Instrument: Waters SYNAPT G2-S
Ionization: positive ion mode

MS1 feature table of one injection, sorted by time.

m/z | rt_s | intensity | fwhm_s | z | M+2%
549.488 | 1095 | 3.2e2 | 37 | - | -
725.235 | 1098 | 9.7e2 | 60 | - | -
835.756 | 1098 | 6.1e2 | 130 | - | -
837.751 | 1098 | 5.7e2 | 57 | - | -
362.368 | 1098 | 5.5e2 | 167 | - | -
512.418 | 1098 | 5.3e2 | 49 | - | -
416.979 | 1098 | 4.7e2 | 24 | - | -
193.169 | 1098 | 4.1e2 | 102 | - | -
270.315 | 1098 | 3.3e2 | 40 | - | -
277.191 | 1103 | 6.0e2 | 137 | - | -
476.305 | 1103 | 5.7e2 | 234 | - | -
207.149 | 1103 | 5.4e2 | 146 | - | -
228.102 | 1103 | 5.3e2 | 194 | - | -
325.211 | 1103 | 4.8e2 | 146 | - | -
705.144 | 1103 | 3.9e2 | 49 | - | -
163.098 | 1103 | 3.9e2 | 65 | - | -
728.593 | 1103 | 3.7e2 | 33 | - | -
570.454 | 1103 | 3.6e2 | 37 | - | -
347.313 | 1107 | 5.4e2 | 126 | - | -
313.321 | 1107 | 4.9e2 | 179 | - | -
502.371 | 1107 | 4.2e2 | 78 | - | -
694.183 | 1107 | 3.9e2 | 40 | - | -
158.190 | 1107 | 3.1e2 | 37 | - | -
611.357 | 1107 | 3.1e2 | 32 | - | -
177.112 | 1112 | 1.2e3 | 135 | - | -
251.047 | 1112 | 8.9e2 | 131 | - | -
210.187 | 1112 | 8.5e2 | 15 | - | -
780.156 | 1112 | 8.4e2 | 53 | - | -
363.310 | 1112 | 7.8e2 | 109 | - | -
286.310 | 1112 | 7.3e2 | 134 | - | -
224.165 | 1112 | 6.4e2 | 219 | - | -
794.718 | 1112 | 6.3e2 | 53 | - | -
652.409 | 1112 | 5.4e2 | 155 | - | -
309.186 | 1112 | 4.9e2 | 32 | - | -
198.991 | 1112 | 4.4e2 | 300 | - | -
236.201 | 1112 | 4.3e2 | 184 | - | -
753.236 | 1112 | 4.1e2 | 37 | - | -
780.705 | 1112 | 4.0e2 | 106 | - | -
381.250 | 1112 | 3.8e2 | 57 | - | -
445.083 | 1112 | 3.4e2 | 53 | - | -
